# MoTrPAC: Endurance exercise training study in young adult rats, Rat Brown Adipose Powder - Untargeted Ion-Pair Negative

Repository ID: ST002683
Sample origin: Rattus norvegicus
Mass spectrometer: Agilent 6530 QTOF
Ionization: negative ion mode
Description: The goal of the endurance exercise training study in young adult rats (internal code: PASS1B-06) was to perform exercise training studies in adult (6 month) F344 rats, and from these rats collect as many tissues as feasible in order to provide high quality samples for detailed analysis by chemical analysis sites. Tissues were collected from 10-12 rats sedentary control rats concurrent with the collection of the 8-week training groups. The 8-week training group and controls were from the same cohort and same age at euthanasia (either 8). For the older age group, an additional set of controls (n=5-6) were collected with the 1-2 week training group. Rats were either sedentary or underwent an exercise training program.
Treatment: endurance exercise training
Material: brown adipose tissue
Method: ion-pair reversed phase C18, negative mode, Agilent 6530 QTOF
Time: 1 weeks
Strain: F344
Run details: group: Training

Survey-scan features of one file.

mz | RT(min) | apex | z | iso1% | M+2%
1191.989 | 11.49 | 3.1e3 | 1 | 38 | 25
1041.329 | 11.49 | 2.1e3 | 1 | 45 | -
1055.346 | 11.53 | 4.1e3 | 1 | 57 | 22
62.987 | 11.53 | 2.6e3 | - | - | -
369.239 | 11.53 | 2.4e3 | - | - | -
1140.322 | 11.53 | 2.2e3 | 1 | 44 | -
366.264 | 11.54 | 9.5e3 | 1 | 28 | -
866.159 | 11.58 | 3.9e3 | 1 | 39 | 16
818.012 | 11.58 | 3.7e3 | 2 | 53 | -
1122.187 | 11.66 | 4.4e3 | 1 | 36 | 31
343.260 | 11.66 | 2.7e3 | - | - | -
477.184 | 11.68 | 8.6e3 | 1 | 18 | -
168.990 | 11.69 | 8.3e3 | - | - | -
784.149 | 11.74 | 5.0e3 | 1 | 39 | -
380.034 | 11.74 | 2.0e3 | - | - | -
316.921 | 11.76 | 8.5e3 | - | - | -
357.313 | 11.76 | 3.9e3 | 1 | 18 | -
214.182 | 11.76 | 2.0e3 | - | - | -
756.182 | 11.78 | 2.3e3 | 1 | 29 | -
485.334 | 11.79 | 3.2e3 | - | - | -
465.228 | 11.79 | 2.7e3 | - | - | -
62.987 | 11.83 | 2.3e3 | - | - | -
725.116 | 11.83 | 2.3e3 | 2 | 84 | -
822.134 | 11.84 | 3.3e3 | 1 | 35 | -
259.002 | 11.84 | 2.9e3 | - | - | -
1081.719 | 11.89 | 3.7e3 | 1 | 15 | -
244.986 | 11.91 | 5.5e3 | - | - | -
180.990 | 11.91 | 3.3e3 | - | - | -
343.260 | 11.96 | 4.7e3 | 1 | 26 | -
276.993 | 11.98 | 2.9e3 | - | - | -
509.191 | 11.98 | 2.1e3 | - | - | -
486.876 | 12.03 | 9.1e3 | - | - | -
656.832 | 12.03 | 7.8e3 | - | - | -
401.899 | 12.03 | 7.5e3 | - | - | -
826.787 | 12.03 | 6.4e3 | - | - | -
357.312 | 12.03 | 3.8e3 | 1 | 31 | -
1166.697 | 12.03 | 3.2e3 | - | - | -
571.854 | 12.04 | 8.4e3 | - | - | -
741.809 | 12.04 | 7.8e3 | - | - | -
911.765 | 12.04 | 5.5e3 | - | - | -
996.742 | 12.04 | 4.6e3 | - | - | -
305.023 | 12.09 | 2.8e3 | - | - | -
211.134 | 12.09 | 2.3e3 | - | - | -
387.026 | 12.09 | 2.1e3 | - | - | -
432.271 | 12.11 | 8.3e3 | 1 | 30 | -
463.015 | 12.11 | 4.8e3 | - | - | -
141.017 | 12.11 | 4.4e3 | - | - | -
143.992 | 12.11 | 3.7e3 | - | - | -
1160.680 | 12.11 | 2.5e3 | - | - | -
383.985 | 12.13 | 4.7e3 | - | - | -
465.989 | 12.13 | 4.4e3 | - | - | -
545.018 | 12.13 | 2.1e3 | - | - | -
381.011 | 12.14 | 6.9e3 | 1 | 16 | -
301.981 | 12.14 | 4.1e3 | - | - | -
299.007 | 12.16 | 7.4e3 | 1 | 9 | -
374.994 | 12.16 | 6.1e3 | 1 | 17 | -
729.775 | 12.16 | 3.7e3 | - | - | -
858.133 | 12.16 | 3.6e3 | 1 | 53 | -
377.968 | 12.16 | 3.2e3 | - | - | -
456.998 | 12.16 | 3.1e3 | - | - | -
539.002 | 12.16 | 2.9e3 | - | - | -
459.971 | 12.16 | 2.5e3 | - | - | -
222.953 | 12.18 | 6.8e3 | - | - | -
644.799 | 12.18 | 4.0e3 | - | - | -
814.754 | 12.18 | 3.1e3 | - | - | -
474.843 | 12.18 | 2.9e3 | - | - | -
380.942 | 12.18 | 2.9e3 | - | - | -
808.030 | 12.18 | 2.2e3 | - | - | -
234.977 | 12.18 | 2.2e3 | - | - | -
389.865 | 12.18 | 2.1e3 | - | - | -
559.821 | 12.19 | 3.6e3 | - | - | -
899.730 | 12.19 | 2.4e3 | - | - | -
984.708 | 12.21 | 2.7e3 | - | - | -
644.092 | 12.21 | 2.2e3 | - | - | -
395.882 | 12.23 | 7.7e3 | - | - | -
310.905 | 12.23 | 6.5e3 | - | - | -
480.860 | 12.23 | 5.2e3 | - | - | -
1069.686 | 12.23 | 2.0e3 | - | - | -
389.241 | 12.24 | 4.9e3 | 1 | 21 | -
650.815 | 12.26 | 5.4e3 | - | - | -
119.036 | 12.26 | 2.4e3 | - | - | -
243.900 | 12.26 | 2.1e3 | - | - | -
430.328 | 12.29 | 4.1e3 | 1 | 19 | -
848.151 | 12.29 | 2.0e3 | 1 | 52 | -
386.230 | 12.31 | 2.6e3 | - | - | -
565.838 | 12.33 | 5.4e3 | - | - | -
735.792 | 12.33 | 4.7e3 | - | - | -
430.331 | 12.33 | 2.9e3 | 1 | 26 | -
262.978 | 12.33 | 2.1e3 | - | - | -
210.150 | 12.36 | 7.4e3 | - | - | -
820.770 | 12.36 | 4.5e3 | - | - | -
1075.702 | 12.36 | 3.0e3 | - | - | -
408.056 | 12.38 | 4.3e3 | - | - | -
905.747 | 12.38 | 3.8e3 | - | - | -
924.126 | 12.46 | 3.8e3 | - | - | -
748.154 | 12.46 | 2.7e3 | - | - | -
918.109 | 12.46 | 2.1e3 | - | - | -
1003.087 | 12.46 | 2.1e3 | - | - | -
839.148 | 12.46 | 2.0e3 | - | - | -
833.132 | 12.46 | 2.0e3 | - | - | -
850.164 | 12.48 | 7.1e3 | 1 | 40 | 20
872.148 | 12.48 | 3.1e3 | 1 | 31 | -
1009.104 | 12.48 | 2.7e3 | - | - | -
1094.079 | 12.48 | 2.2e3 | - | - | -
1088.062 | 12.48 | 2.1e3 | - | - | -
309.000 | 12.49 | 2.4e3 | - | - | -
451.028 | 12.49 | 2.1e3 | - | - | -
449.014 | 12.56 | 2.0e3 | - | - | -
481.017 | 12.56 | 2.0e3 | - | - | -
294.984 | 12.58 | 3.2e3 | - | - | -
230.988 | 12.59 | 2.1e3 | - | - | -
341.005 | 12.61 | 2.6e3 | - | - | -
419.025 | 12.61 | 2.5e3 | - | - | -
387.026 | 12.61 | 2.3e3 | - | - | -
383.013 | 12.62 | 2.1e3 | - | - | -
391.006 | 12.64 | 2.9e3 | - | - | -
512.268 | 12.64 | 2.1e3 | - | - | -
514.284 | 12.66 | 8.5e3 | 1 | 35 | -
484.376 | 12.66 | 3.3e3 | - | - | -
599.262 | 12.66 | 2.6e3 | - | - | -
431.026 | 12.66 | 2.2e3 | - | - | -
447.020 | 12.66 | 2.0e3 | - | - | -
497.032 | 12.66 | 2.0e3 | - | - | -
454.051 | 12.67 | 3.0e3 | - | - | -
465.025 | 12.67 | 2.0e3 | - | - | -
990.724 | 12.69 | 3.0e3 | - | - | -
463.019 | 12.69 | 2.6e3 | - | - | -
567.028 | 12.69 | 2.3e3 | - | - | -
475.019 | 12.69 | 2.1e3 | - | - | -
405.017 | 12.71 | 3.0e3 | - | - | -
499.025 | 12.71 | 2.3e3 | - | - | -
519.025 | 12.71 | 2.2e3 | - | - | -
423.011 | 12.72 | 3.3e3 | - | - | -
469.028 | 12.74 | 3.1e3 | - | - | -
545.022 | 12.74 | 2.4e3 | - | - | -
1160.678 | 12.74 | 2.4e3 | - | - | -
385.011 | 12.74 | 2.0e3 | - | - | -
358.999 | 12.76 | 2.0e3 | - | - | -
465.022 | 12.77 | 2.6e3 | - | - | -
537.028 | 12.77 | 2.6e3 | - | - | -
655.030 | 12.77 | 2.6e3 | - | - | -
629.030 | 12.77 | 2.4e3 | - | - | -
451.030 | 12.79 | 2.8e3 | - | - | -
613.017 | 12.79 | 2.6e3 | - | - | -
477.028 | 12.79 | 2.5e3 | - | - | -
571.028 | 12.79 | 2.1e3 | - | - | -
645.022 | 12.81 | 2.8e3 | - | - | -
523.027 | 12.81 | 2.1e3 | - | - | -
363.006 | 12.81 | 2.1e3 | - | - | -
507.032 | 12.82 | 2.6e3 | - | - | -
399.323 | 12.82 | 2.5e3 | - | - | -
449.021 | 12.82 | 2.4e3 | - | - | -
621.032 | 12.82 | 2.4e3 | - | - | -
503.032 | 12.82 | 2.2e3 | - | - | -
639.028 | 12.84 | 2.6e3 | 1 | 51 | -
483.029 | 12.84 | 2.5e3 | - | - | -
886.161 | 12.84 | 2.1e3 | - | - | -
864.181 | 12.86 | 6.1e3 | 1 | 36 | -
501.028 | 12.86 | 2.8e3 | - | - | -
425.339 | 12.86 | 2.8e3 | - | - | -
513.022 | 12.86 | 2.6e3 | - | - | -
431.289 | 12.86 | 2.1e3 | - | - | -
563.023 | 12.87 | 3.6e3 | - | - | -
559.038 | 12.87 | 2.8e3 | - | - | -
463.019 | 12.87 | 2.5e3 | - | - | -
419.019 | 12.87 | 2.0e3 | - | - | -
400.245 | 12.91 | 2.2e3 | - | - | -
471.023 | 12.91 | 2.1e3 | - | - | -
743.029 | 12.91 | 2.0e3 | - | - | -
373.009 | 12.91 | 2.0e3 | - | - | -
673.033 | 12.92 | 3.3e3 | 1 | 46 | -
527.029 | 12.92 | 2.4e3 | 1 | 55 | -
453.016 | 12.92 | 2.0e3 | - | - | -
401.338 | 12.94 | 3.6e3 | - | - | -
455.015 | 12.94 | 3.4e3 | - | - | -
533.025 | 12.94 | 2.9e3 | - | - | -
647.026 | 12.94 | 2.7e3 | - | - | -
667.030 | 12.94 | 2.7e3 | 1 | 37 | -
449.018 | 12.94 | 2.6e3 | - | - | -
633.027 | 12.94 | 2.4e3 | - | - | -
699.040 | 12.94 | 2.1e3 | - | - | -
500.018 | 12.94 | 2.1e3 | - | - | -
441.006 | 12.96 | 2.9e3 | - | - | -
467.021 | 12.96 | 2.6e3 | - | - | -
417.016 | 12.96 | 2.5e3 | - | - | -
791.033 | 12.96 | 2.4e3 | - | - | -
501.022 | 12.97 | 3.2e3 | - | - | -
599.018 | 12.97 | 3.1e3 | - | - | -
701.036 | 12.97 | 3.0e3 | - | - | -
433.010 | 12.97 | 2.5e3 | - | - | -
435.012 | 12.97 | 2.5e3 | - | - | -
533.034 | 12.99 | 3.8e3 | - | - | -
743.038 | 12.99 | 3.6e3 | - | - | -
391.004 | 12.99 | 2.8e3 | - | - | -
461.020 | 12.99 | 2.4e3 | - | - | -
403.011 | 12.99 | 2.3e3 | - | - | -
1108.095 | 12.99 | 2.2e3 | - | - | -
558.328 | 13.01 | 6.0e3 | 1 | 37 | -
440.225 | 13.01 | 2.2e3 | - | - | -
555.354 | 13.01 | 2.1e3 | - | - | -
